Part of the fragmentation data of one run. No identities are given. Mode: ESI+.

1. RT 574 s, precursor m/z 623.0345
329.9579,0.05
331.9532,0.09
351.9586,0.05
393.9676,0.18
395.9622,0.04
413.9763,0.11
415.9720,0.10
455.9856,0.20
475.9937,0.19
477.9900,0.29
540.0055,0.85
541.0071,0.09
558.0184,0.29
623.0304,1.00

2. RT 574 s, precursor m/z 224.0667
95.0486,0.21
149.0553,0.38
149.0913,0.28
161.1005,0.26
170.0542,0.22
172.9766,0.25
188.9773,0.26
196.9771,0.25
198.9502,0.22
202.9642,0.31
207.0280,0.70
208.0084,0.23
209.0127,1.00
210.0040,0.29

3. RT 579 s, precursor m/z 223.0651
117.9597,0.33
129.0555,0.32
151.0082,0.31
167.0526,0.27
191.0009,0.88
191.9560,0.31
204.9476,0.28
207.0333,1.00
208.0356,0.35
210.0429,0.35

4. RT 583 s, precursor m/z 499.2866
151.9951,0.08
179.0303,0.07
203.0707,0.07
231.0449,0.13
247.0829,0.08
263.0467,0.07
328.0732,0.07
351.0356,0.09
364.9543,0.08
378.2732,0.08
383.7541,0.07
434.7836,0.10
456.2410,0.09
499.2913,1.00

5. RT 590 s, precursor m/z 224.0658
98.9633,0.25
105.0698,0.22
117.0714,0.20
117.9657,0.20
154.9998,0.20
166.0889,0.19
169.0346,0.34
181.0984,0.22
190.9996,1.00
207.0322,0.28
208.0280,0.40
209.0095,0.74
210.9877,0.19
222.1316,0.18

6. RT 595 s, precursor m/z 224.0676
105.0106,0.30
148.9298,0.22
161.9468,0.28
165.0227,0.17
190.9955,0.53
191.9967,0.17
195.9835,0.17
196.9753,0.19
207.0293,1.00
209.0190,0.82
210.0156,0.42
211.0638,0.23
213.9232,0.19

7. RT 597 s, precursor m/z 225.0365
105.0746,0.90
121.0988,0.80
123.0833,1.00
130.0621,0.63
134.0270,0.63
147.0037,0.91
167.0072,0.95
205.1359,0.56
207.0292,0.84
207.1379,0.57
209.0164,0.88
210.0074,0.71
210.0955,0.62
222.1384,0.70

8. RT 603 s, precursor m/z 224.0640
110.0577,0.17
121.0942,0.19
166.0295,0.31
169.0341,0.27
169.0567,0.21
177.0234,0.18
191.0014,0.85
196.9794,0.20
202.9662,0.18
207.0408,0.36
208.0284,0.21
209.0115,1.00
210.0103,0.31
211.0132,0.30

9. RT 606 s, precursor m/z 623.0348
289.9450,0.07
331.9541,0.13
351.9581,0.07
393.9710,0.23
395.9721,0.07
413.9767,0.16
415.9724,0.15
455.9889,0.21
475.9956,0.23
477.9887,0.42
540.0040,1.00
541.0063,0.15
558.0140,0.34
623.0318,1.00

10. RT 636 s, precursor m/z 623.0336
289.9425,0.11
331.9522,0.19
351.9636,0.10
393.9706,0.28
413.9766,0.22
415.9752,0.16
455.9882,0.27
457.9831,0.09
475.9943,0.32
477.9909,0.42
540.0057,1.00
541.0095,0.12
558.0167,0.30
623.0330,0.99

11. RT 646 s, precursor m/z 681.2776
131.0330,0.06
149.1089,0.05
195.0962,0.05
283.0133,0.05
353.1713,0.06
398.2155,0.06
545.2766,0.06
591.2822,0.28
592.2725,0.08
622.0356,0.06
635.2607,0.06
679.0515,0.05
679.4548,0.06
681.2719,1.00

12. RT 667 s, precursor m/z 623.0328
289.9428,0.07
329.9577,0.07
331.9520,0.17
351.9612,0.08
393.9693,0.22
413.9799,0.14
415.9720,0.09
455.9918,0.14
475.9952,0.17
477.9896,0.31
540.0087,1.00
541.0077,0.09
558.0190,0.28
623.0321,0.83

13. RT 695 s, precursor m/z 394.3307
112.0782,0.06
119.0873,0.04
159.0454,0.04
193.0408,0.04
238.1543,0.03
261.2547,0.04
265.0997,0.04
291.1654,0.04
335.2124,0.04
336.2279,0.12
377.2217,0.04
392.2882,0.10
392.3060,0.10
394.3291,1.00

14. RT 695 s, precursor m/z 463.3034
148.1008,0.10
153.0538,0.09
163.1116,0.10
167.0625,0.09
167.1416,0.09
176.0730,0.10
178.0968,0.09
195.1060,0.09
209.1768,0.09
225.0466,0.24
227.0219,0.21
299.0634,0.27
461.3301,0.16
463.3047,1.00

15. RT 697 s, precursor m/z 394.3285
125.0612,0.06
167.0710,0.06
187.1413,0.06
197.0837,0.05
224.1469,0.06
249.1523,0.06
281.1743,0.05
291.1796,0.14
297.2722,0.06
320.2260,0.05
348.1522,0.05
350.2053,0.07
392.3181,0.10
394.3294,1.00

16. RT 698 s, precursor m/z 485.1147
107.0885,0.09
224.0634,0.13
225.0482,0.27
226.0432,0.11
227.0384,0.25
228.0378,0.31
268.9946,0.08
286.9973,0.10
299.0641,0.25
300.0617,0.10
301.0577,0.26
302.0608,0.09
356.0593,0.10
485.1140,1.00

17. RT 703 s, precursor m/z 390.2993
105.0716,0.09
143.0830,0.07
145.1027,0.08
149.0179,0.07
167.0466,0.11
168.9534,0.08
169.0497,0.09
212.1074,0.07
223.0928,0.07
227.0258,0.07
263.1161,0.08
306.9582,0.08
388.0872,0.07
390.2966,1.00

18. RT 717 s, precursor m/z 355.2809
112.0749,0.09
127.1150,0.08
133.1055,0.07
181.0826,0.08
220.1253,0.09
241.1849,0.09
307.1721,0.10
308.1359,0.12
310.2106,0.14
310.3491,0.08
312.1776,0.09
326.1475,0.07
353.2362,0.11
355.2785,1.00

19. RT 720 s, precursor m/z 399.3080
191.0649,0.04
195.0533,0.03
209.0801,0.04
209.1138,0.04
219.1389,0.03
222.1263,0.03
249.2361,0.03
251.1224,0.03
291.1658,0.05
291.1906,0.05
292.1740,0.06
336.2288,0.16
343.2192,0.04
399.3093,1.00

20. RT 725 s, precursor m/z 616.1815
167.0562,0.37
239.0957,0.40
240.0957,0.32
241.0927,0.42
285.0105,0.28
286.0111,0.29
287.0090,0.36
300.0627,0.25
301.0599,0.47
355.0701,0.29
356.0713,0.51
357.0688,1.00
358.0680,0.79
359.0664,0.42

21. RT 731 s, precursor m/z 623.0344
289.9415,0.09
331.9541,0.06
351.9546,0.06
393.9693,0.21
413.9783,0.08
415.9713,0.15
455.9884,0.18
475.9955,0.18
477.9883,0.28
540.0062,0.82
541.0095,0.08
558.0194,0.24
559.0209,0.05
623.0324,1.00

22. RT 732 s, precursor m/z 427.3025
109.1000,0.06
111.0440,0.07
123.0697,0.06
126.0551,0.06
130.1383,0.07
171.0129,0.06
196.1025,0.06
210.1439,0.06
226.2265,0.06
295.1513,0.07
298.1657,0.12
382.2340,0.11
383.2411,0.06
427.3039,1.00

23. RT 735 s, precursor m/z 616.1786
167.0571,0.24
169.0525,0.23
239.0952,0.38
240.0959,0.29
241.0926,0.51
287.0079,0.24
299.0607,0.25
300.0635,0.27
301.0591,0.49
355.0707,0.27
356.0695,0.43
357.0690,1.00
358.0683,0.60
359.0641,0.31

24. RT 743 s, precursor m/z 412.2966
157.0107,0.07
217.1960,0.07
221.0787,0.08
239.0468,0.07
255.1076,0.08
274.0684,0.08
323.2252,0.08
348.1956,0.07
349.1406,0.08
352.2703,0.11
368.2980,0.07
376.3184,1.00
377.3200,0.26
410.2852,0.10

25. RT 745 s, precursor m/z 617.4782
180.1819,0.04
224.0886,0.04
237.1081,0.06
302.0540,0.04
306.0168,0.03
309.1626,0.04
318.2895,0.04
347.2925,0.05
539.9999,0.06
559.5157,1.00
560.5228,0.28
561.5233,0.05
615.1387,0.04
615.5818,0.09

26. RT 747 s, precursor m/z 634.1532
223.0630,0.10
225.0598,0.24
227.0357,0.15
287.0074,0.15
299.0619,0.23
301.0618,0.25
302.0596,0.10
355.0749,0.16
356.0699,0.12
357.0672,0.37
358.0694,0.26
359.0646,0.20
361.0264,0.11
634.1495,1.00

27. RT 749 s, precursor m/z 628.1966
167.0565,0.14
223.0638,0.57
224.0637,0.13
225.0437,0.39
285.0096,0.50
299.0611,0.71
300.0625,0.13
301.0610,0.11
303.0208,0.13
355.0699,1.00
356.0701,0.34
357.0669,0.21
359.0274,0.35
371.0993,0.17

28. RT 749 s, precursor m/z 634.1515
223.0663,0.19
225.0416,0.13
285.0092,0.15
287.0035,0.22
288.0073,0.20
299.0605,0.21
300.0627,0.19
302.0581,0.21
356.0669,0.24
357.0693,0.31
358.0693,0.47
359.0638,0.18
361.0278,0.21
634.1519,1.00

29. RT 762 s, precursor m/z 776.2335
167.0553,0.20
225.0424,0.16
285.0083,0.25
299.0603,0.90
300.0556,0.18
303.0130,0.22
355.0686,1.00
356.0710,0.37
357.0650,0.16
359.0259,0.44
360.0302,0.25
371.0990,0.43
373.0831,0.16
429.0875,0.23

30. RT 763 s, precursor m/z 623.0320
269.9352,0.11
331.9514,0.17
351.9562,0.20
393.9703,0.34
395.9628,0.11
415.9717,0.20
455.9860,0.23
457.9856,0.11
475.9849,0.17
477.9870,0.46
540.0034,0.94
541.0046,0.12
558.0098,0.36
623.0302,1.00

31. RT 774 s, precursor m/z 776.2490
223.0664,0.37
225.0491,0.19
285.0087,0.23
297.0798,0.19
299.0593,0.53
300.0632,0.22
355.0697,1.00
356.0702,0.36
357.0686,0.33
359.0304,0.58
360.0261,0.18
361.0264,0.22
371.0991,0.29
429.0942,0.17

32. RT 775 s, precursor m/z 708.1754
223.0618,0.21
225.0535,0.20
299.0631,0.16
300.0626,0.18
301.0573,0.16
355.0697,0.24
356.0683,0.38
357.0658,0.43
358.0682,0.31
359.0619,0.16
361.0252,0.33
373.0985,0.17
374.0917,0.15
708.1678,1.00

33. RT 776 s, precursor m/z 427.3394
97.0526,0.06
123.1140,0.07
193.0877,0.10
198.1272,0.05
207.1001,0.07
209.0804,0.11
277.1512,0.07
298.1653,0.08
305.1570,0.06
309.1682,0.14
324.2860,0.05
341.1683,0.05
382.2279,0.14
427.3405,1.00

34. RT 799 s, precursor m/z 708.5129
110.0226,0.08
163.0698,0.08
309.1287,0.08
344.9773,0.13
439.1940,0.16
495.2664,0.54
496.2673,0.21
551.3383,0.64
552.3292,0.36
607.3907,1.00
608.3903,0.35
663.4518,0.57
664.4526,0.31
705.5211,0.09

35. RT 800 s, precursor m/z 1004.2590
299.0619,0.48
301.0582,0.27
355.0680,1.00
356.0685,0.71
357.0664,0.84
359.0273,0.40
360.0279,0.28
361.0249,0.35
371.0999,0.60
372.1015,0.44
373.0960,0.43
429.0880,0.44
430.0876,0.31
431.0851,0.37

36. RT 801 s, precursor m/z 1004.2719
299.0598,0.54
300.0602,0.24
301.0576,0.28
355.0671,1.00
356.0685,0.70
357.0671,0.73
359.0255,0.46
360.0274,0.29
361.0259,0.35
371.0969,0.52
372.0984,0.33
373.0950,0.42
429.0856,0.30
431.0822,0.26

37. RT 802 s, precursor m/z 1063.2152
169.0607,0.05
298.1187,0.03
299.0674,0.04
437.1675,0.03
541.1779,0.03
550.0183,0.03
1003.2410,1.00
1004.2399,0.82
1004.3683,0.05
1005.2400,0.81
1006.2420,0.45
1007.2341,0.19
1008.2385,0.11
1061.2083,0.09

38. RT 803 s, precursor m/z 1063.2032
171.0114,0.04
190.0565,0.04
355.0743,0.04
507.0987,0.05
655.1261,0.04
1003.1275,0.04
1003.2500,1.00
1004.2481,0.75
1005.2376,0.80
1006.2480,0.62
1007.2344,0.13
1008.2443,0.12
1009.2648,0.06
1061.2090,0.11

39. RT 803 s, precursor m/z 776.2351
167.0549,0.15
223.0647,0.38
225.0419,0.28
285.0080,0.24
299.0647,0.66
300.0694,0.34
355.0713,1.00
356.0702,0.45
359.0278,0.48
360.0327,0.21
371.0981,0.34
372.1013,0.24
373.1021,0.17
429.0897,0.35

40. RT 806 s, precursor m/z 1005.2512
299.0622,0.51
300.0633,0.37
301.0593,0.36
355.0702,0.86
356.0693,0.67
357.0662,1.00
359.0253,0.31
361.0250,0.46
371.1000,0.48
372.0988,0.37
373.0979,0.48
431.0867,0.32
1003.2397,0.73
1005.2425,0.77

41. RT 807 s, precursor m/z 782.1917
223.0632,0.25
225.0449,0.17
285.0074,0.28
299.0648,0.19
301.0560,0.27
355.0674,0.58
356.0682,0.43
357.0680,0.67
358.0701,0.21
359.0251,0.24
360.0266,0.17
361.0265,0.33
373.0994,0.23
782.1870,1.00

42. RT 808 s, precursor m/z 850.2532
223.0648,0.21
239.0930,0.10
281.0485,0.15
285.0093,0.17
299.0634,0.38
355.0706,1.00
356.0774,0.23
357.0703,0.23
359.0270,0.32
361.0271,0.13
371.1009,0.28
372.1005,0.17
373.0878,0.12
429.0932,0.23

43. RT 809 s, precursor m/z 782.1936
223.0652,0.29
224.0648,0.18
225.0549,0.24
299.0648,0.19
300.0634,0.24
355.0686,0.33
356.0701,0.35
357.0672,0.64
359.0231,0.28
361.0263,0.25
371.1017,0.19
372.1010,0.23
373.0959,0.35
782.1877,1.00

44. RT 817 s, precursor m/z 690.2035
167.0545,0.32
225.0437,0.35
239.0955,0.28
241.0950,0.33
356.0730,0.30
357.0680,0.49
358.0717,0.33
359.0292,0.39
360.0276,0.55
361.0271,1.00
362.0271,0.48
430.0913,0.34
431.0890,0.55
432.0880,0.55

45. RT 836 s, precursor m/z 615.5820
133.0841,0.05
159.1156,0.04
239.1266,0.05
240.0923,0.04
285.0190,0.05
311.1385,0.05
355.0730,0.04
357.0674,0.05
445.8170,0.04
497.2151,0.05
559.5144,0.14
560.5185,0.05
613.5546,0.16
615.5788,1.00

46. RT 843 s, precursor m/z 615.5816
148.9365,0.05
158.9575,0.07
216.9230,0.21
217.0399,0.04
218.9211,0.05
226.9495,0.08
240.0895,0.04
242.0876,0.04
300.0663,0.04
356.0738,0.05
363.0582,0.03
366.9587,0.04
559.5255,0.04
615.5776,1.00

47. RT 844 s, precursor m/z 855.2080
158.9650,0.07
216.9228,0.10
223.0623,0.10
226.9530,0.10
299.0615,0.12
355.0695,0.26
356.0702,0.14
357.0694,0.17
359.0323,0.08
360.0302,0.07
361.0265,0.09
371.1036,0.06
372.1066,0.09
855.2065,1.00

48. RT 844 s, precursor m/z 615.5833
131.0060,0.07
148.9364,0.04
158.9638,0.10
187.1188,0.03
208.8940,0.04
216.9231,0.29
218.9191,0.08
220.9338,0.03
226.9513,0.10
255.0141,0.03
356.0698,0.03
559.5049,0.03
613.4281,0.03
615.5753,1.00

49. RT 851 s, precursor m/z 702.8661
158.9643,0.22
226.9512,1.00
294.9392,0.04
362.9257,0.16
430.9136,0.06

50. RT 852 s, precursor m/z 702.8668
158.9644,0.22
226.9517,1.00
294.9410,0.04
362.9262,0.14
430.9158,0.06

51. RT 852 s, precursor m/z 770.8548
158.9639,0.17
226.9514,1.00
227.9530,0.05
294.9397,0.05
362.9260,0.27
430.9123,0.16

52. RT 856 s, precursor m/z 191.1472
112.0944,0.23
118.0761,0.33
121.0627,0.17
126.0906,1.00
129.1054,0.16
141.0795,0.28
146.0844,0.36
149.0591,0.52
149.0835,0.18
164.0700,0.25
165.0178,0.17
165.0726,0.20
178.0914,0.21
189.1077,0.20

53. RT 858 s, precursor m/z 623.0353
269.9341,0.09
331.9516,0.09
351.9599,0.11
393.9684,0.25
395.9716,0.09
413.9725,0.09
415.9708,0.15
455.9858,0.22
475.9936,0.14
477.9872,0.41
540.0069,0.86
541.0024,0.13
558.0157,0.34
623.0346,1.00

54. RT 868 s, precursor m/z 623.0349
269.9395,0.06
289.9440,0.07
331.9554,0.12
351.9585,0.09
393.9699,0.29
413.9785,0.13
415.9736,0.12
455.9860,0.17
475.9929,0.23
477.9908,0.36
540.0063,0.99
541.0082,0.14
558.0168,0.24
623.0320,1.00

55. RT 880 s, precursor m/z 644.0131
110.0747,0.07
155.0104,0.08
266.9156,0.08
288.9590,0.11
326.8528,0.08
419.8340,0.07
443.7564,0.08
491.7637,0.08
492.6778,0.08
503.1913,0.07
539.6520,0.08
542.4099,0.07
581.2834,0.07
644.0135,1.00

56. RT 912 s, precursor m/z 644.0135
264.9022,0.06
310.7966,0.06
326.8892,0.05
429.7463,0.05
457.7124,0.05
460.7758,0.06
469.8458,0.05
474.8010,0.05
501.2560,0.05
508.8221,0.05
568.6552,0.05
574.8218,0.05
602.0223,0.10
644.0074,1.00

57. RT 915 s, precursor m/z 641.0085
250.9440,0.76
291.0672,0.64
300.9804,0.94
348.8238,0.78
354.1732,0.62
365.8112,0.70
451.8617,0.90
454.8214,0.61
516.7231,0.63
520.8865,0.82
521.0589,0.63
581.7400,0.70
602.0146,1.00
626.8796,0.71

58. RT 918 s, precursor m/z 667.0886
303.0602,0.04
310.8561,0.04
313.3178,0.04
357.0571,0.04
359.0274,0.04
391.9648,0.04
476.0181,0.04
517.7324,0.04
540.0032,0.08
567.6826,0.04
602.0297,0.11
622.0287,1.00
623.0292,0.18
624.0219,0.06

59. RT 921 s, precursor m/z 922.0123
303.9614,0.06
347.2681,0.06
552.8398,0.06
622.0308,0.24
644.0168,0.18
688.7758,0.06
752.6196,0.07
760.5557,0.06
772.4971,0.05
776.7440,0.05
922.0112,1.00

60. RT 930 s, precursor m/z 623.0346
289.9412,0.07
331.9518,0.11
351.9556,0.07
353.9520,0.05
393.9665,0.22
413.9729,0.14
415.9678,0.12
455.9830,0.21
475.9874,0.20
477.9879,0.36
540.0026,0.94
541.0041,0.08
558.0120,0.30
623.0297,1.00

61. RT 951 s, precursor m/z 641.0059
271.0685,0.27
327.9708,0.24
328.3691,0.26
436.8493,0.37
489.7556,0.27
501.1670,0.44
520.2198,0.27
532.7438,0.33
534.6236,0.28
558.0076,0.25
560.9318,0.27
567.6794,0.30
602.0237,1.00
622.0276,0.26

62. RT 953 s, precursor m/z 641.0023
184.2211,0.17
448.8483,0.17
475.7763,0.22
480.8613,0.26
533.9346,0.20
539.9938,0.16
562.0383,0.18
568.7986,0.22
579.6141,0.20
581.9998,0.20
583.0084,0.18
602.0247,1.00
637.9609,0.16
640.9975,0.23

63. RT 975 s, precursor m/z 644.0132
296.9865,0.05
328.0132,0.05
360.8372,0.06
388.9710,0.04
405.8574,0.05
474.7452,0.04
482.7043,0.06
519.7549,0.05
527.8240,0.05
602.0182,0.24
603.0107,0.05
608.7951,0.05
640.9986,0.04
644.0114,1.00

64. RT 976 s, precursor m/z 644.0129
205.0435,0.03
287.9835,0.03
292.9301,0.03
297.9929,0.03
324.8358,0.03
387.7223,0.04
465.0168,0.04
531.8753,0.03
534.8351,0.03
564.7281,0.03
581.6237,0.03
602.0198,0.12
604.0248,0.03
644.0128,1.00

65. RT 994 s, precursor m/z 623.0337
289.9431,0.06
331.9549,0.09
351.9606,0.09
393.9692,0.21
413.9766,0.16
415.9713,0.12
455.9878,0.19
457.9836,0.07
475.9937,0.22
477.9889,0.37
540.0064,0.98
541.0084,0.10
558.0174,0.29
623.0309,1.00

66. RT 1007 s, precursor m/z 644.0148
459.6588,0.04
480.0029,0.04
486.8658,0.04
580.7183,0.04
602.0201,0.15
617.9615,0.04
621.9641,0.05
644.0117,1.00

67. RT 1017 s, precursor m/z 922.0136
264.8570,0.04
409.2981,0.04
474.8933,0.04
602.0237,0.04
607.6677,0.05
622.0319,0.15
711.9664,0.04
750.5375,0.04
758.5635,0.05
772.4910,0.04
780.6382,0.04
789.9969,0.08
842.5098,0.04
922.0035,1.00

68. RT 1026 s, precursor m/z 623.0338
289.9406,0.07
331.9535,0.11
351.9620,0.10
393.9696,0.23
413.9762,0.16
415.9727,0.17
455.9871,0.22
457.9826,0.09
475.9933,0.26
477.9888,0.41
540.0065,1.00
541.0111,0.10
558.0170,0.37
623.0328,0.98

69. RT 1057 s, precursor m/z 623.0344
289.9430,0.06
331.9540,0.14
351.9601,0.07
393.9709,0.23
413.9765,0.14
415.9721,0.12
455.9879,0.20
457.9834,0.08
475.9945,0.20
477.9902,0.34
540.0067,0.88
541.0087,0.11
558.0172,0.28
623.0321,1.00

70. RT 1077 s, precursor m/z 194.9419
107.0497,0.28
107.9032,0.03
124.1072,0.03
135.0444,1.00
136.0491,0.06
136.9576,0.04
140.9576,0.03
142.0810,0.03
151.9393,0.03
171.0096,0.03

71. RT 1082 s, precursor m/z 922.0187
164.0282,0.04
364.7296,0.04
462.7303,0.03
602.0402,0.04
621.1057,0.04
622.0289,0.12
622.0747,0.06
708.5967,0.04
720.5293,0.04
744.7079,0.04
747.7078,0.04
800.6822,0.04
857.1918,0.03
922.0052,1.00

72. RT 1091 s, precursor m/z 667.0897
142.9400,0.04
264.9926,0.03
393.9651,0.04
397.9487,0.03
407.7420,0.03
457.9815,0.04
540.0066,0.10
558.0388,0.04
602.0152,0.07
622.0279,1.00
623.0360,0.14
624.0217,0.06

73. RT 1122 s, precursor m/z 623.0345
289.9418,0.09
331.9513,0.12
351.9591,0.09
393.9703,0.24
413.9763,0.15
415.9707,0.13
455.9867,0.19
457.9832,0.07
475.9935,0.24
477.9885,0.39
540.0067,0.94
541.0096,0.10
558.0141,0.35
623.0322,1.00

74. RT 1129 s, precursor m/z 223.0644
109.0976,0.43
111.0854,0.71
118.9798,0.40
137.9674,0.40
149.0944,0.40
165.0162,1.00
165.1045,0.39
167.1048,0.45
178.9711,0.48
184.0893,0.56
190.9933,0.48

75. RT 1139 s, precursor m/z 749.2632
179.0729,0.06
184.1434,0.05
211.0930,0.06
301.1030,0.07
309.1380,0.07
337.2255,0.06
376.1854,0.06
383.1823,0.06
616.3279,0.07
659.2587,0.11
660.2648,0.10
664.8825,0.06
728.0276,0.08
749.2617,1.00

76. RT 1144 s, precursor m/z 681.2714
123.0476,0.06
173.0801,0.04
267.0817,0.05
277.1358,0.04
319.2283,0.04
337.2378,0.04
413.2088,0.04
477.2177,0.05
545.2720,0.05
590.2717,0.07
591.2794,0.24
592.2859,0.10
635.2723,0.13
681.2702,1.00

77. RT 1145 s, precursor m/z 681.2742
182.0904,0.03
209.0752,0.03
221.0248,0.03
263.1678,0.03
338.2468,0.03
355.1025,0.03
511.1422,0.03
591.2782,0.11
592.3094,0.03
593.3100,0.05
623.4216,0.03
635.2548,0.11
636.2719,0.06
681.2734,1.00

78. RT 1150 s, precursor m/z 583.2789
103.1260,0.06
107.0845,0.08
115.0752,0.06
147.0829,0.08
223.0652,0.06
250.1324,0.05
251.1433,0.06
267.1210,0.16
322.0126,0.05
357.8753,0.06
409.2821,0.06
465.1555,0.06
558.0123,0.15
583.2760,1.00

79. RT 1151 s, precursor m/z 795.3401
127.0715,0.03
137.0602,0.03
173.0836,0.04
182.8963,0.03
287.1533,0.07
319.2257,0.03
361.0879,0.03
406.3268,0.03
565.2565,0.05
645.0866,0.03
705.3453,0.08
706.3471,0.03
749.3411,0.07
795.3362,1.00

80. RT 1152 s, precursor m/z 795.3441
123.0403,0.05
132.0963,0.04
287.1456,0.04
320.1699,0.04
324.1425,0.04
397.1425,0.04
419.1943,0.04
582.1472,0.04
659.3325,0.04
705.3386,0.12
706.3561,0.05
749.3263,0.07
750.3324,0.04
795.3390,1.00

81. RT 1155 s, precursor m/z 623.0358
331.9555,0.10
351.9580,0.08
353.9525,0.07
393.9700,0.22
413.9771,0.14
415.9692,0.10
455.9873,0.18
457.9867,0.08
475.9960,0.24
477.9894,0.41
540.0050,0.98
541.0123,0.12
558.0172,0.28
623.0323,1.00

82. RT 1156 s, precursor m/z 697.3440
122.0666,0.05
125.0594,0.05
237.1138,0.08
311.0654,0.06
315.0785,0.05
326.2778,0.06
351.1750,0.07
396.2366,0.05
466.4638,0.06
495.2620,0.06
525.1979,0.05
593.0364,0.06
695.4309,0.07
697.3376,1.00

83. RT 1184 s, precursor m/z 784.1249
163.9023,0.08
209.0806,0.10
269.0768,0.07
286.1707,0.12
307.1535,0.11
353.1633,0.11
367.2062,0.08
381.2950,0.10
420.3338,0.07
423.2353,0.08
554.0209,0.10
554.9918,0.08
556.0278,0.09
784.1192,1.00

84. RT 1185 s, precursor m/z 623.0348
289.9418,0.08
331.9539,0.09
351.9598,0.09
393.9727,0.20
413.9767,0.15
415.9768,0.09
455.9872,0.19
457.9833,0.07
475.9960,0.21
477.9921,0.27
540.0063,0.90
541.0142,0.10
558.0155,0.25
623.0329,1.00

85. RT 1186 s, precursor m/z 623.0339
269.9375,0.08
289.9427,0.10
331.9553,0.14
393.9711,0.29
413.9759,0.14
415.9708,0.14
455.9890,0.24
457.9830,0.11
475.9922,0.19
477.9900,0.40
540.0065,0.95
541.0097,0.15
558.0176,0.35
623.0312,1.00

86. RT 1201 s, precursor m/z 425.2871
112.0741,0.06
131.0062,0.05
149.1271,0.06
171.0214,0.06
179.1125,0.05
193.0826,0.08
210.1508,0.10
231.0648,0.05
298.1695,0.14
379.2292,0.06
382.2386,0.09
383.2356,0.07
423.0476,0.05
425.2874,1.00

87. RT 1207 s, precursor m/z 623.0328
158.9626,0.20
216.9215,0.23
226.9515,0.37
393.9708,0.18
413.9821,0.11
415.9654,0.12
455.9891,0.24
475.9918,0.18
477.9877,0.30
540.0040,0.86
541.0012,0.14
558.0112,0.26
620.4500,0.11
623.0293,1.00

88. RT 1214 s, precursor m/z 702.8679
158.9644,0.19
226.9509,1.00
227.9551,0.04
294.9415,0.07
362.9252,0.19
430.9079,0.04

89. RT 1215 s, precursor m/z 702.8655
158.9639,0.22
226.9515,1.00
227.9543,0.05
362.9245,0.18
430.9131,0.07

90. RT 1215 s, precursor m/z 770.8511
158.9646,0.13
226.9519,1.00
227.9515,0.03
294.9393,0.04
362.9302,0.19
430.9159,0.18

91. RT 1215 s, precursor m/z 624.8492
158.9643,0.09
216.9230,0.16
218.9175,0.05
226.9520,0.31
352.9000,0.05
455.9860,0.03
475.9973,0.05
477.9842,0.05
540.0057,0.12
558.0201,0.07
622.0298,1.00
623.0299,0.19

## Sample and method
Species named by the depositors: Colostethus panamansis
Mass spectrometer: maXis
Extract: ethyl acetate
Medium: R2A broth
Setting: ventral skin
Title: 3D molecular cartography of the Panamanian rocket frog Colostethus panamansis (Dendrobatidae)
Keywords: Colostethus panamansis, 3D molecular cartography, skin-associated bacteria
MassIVE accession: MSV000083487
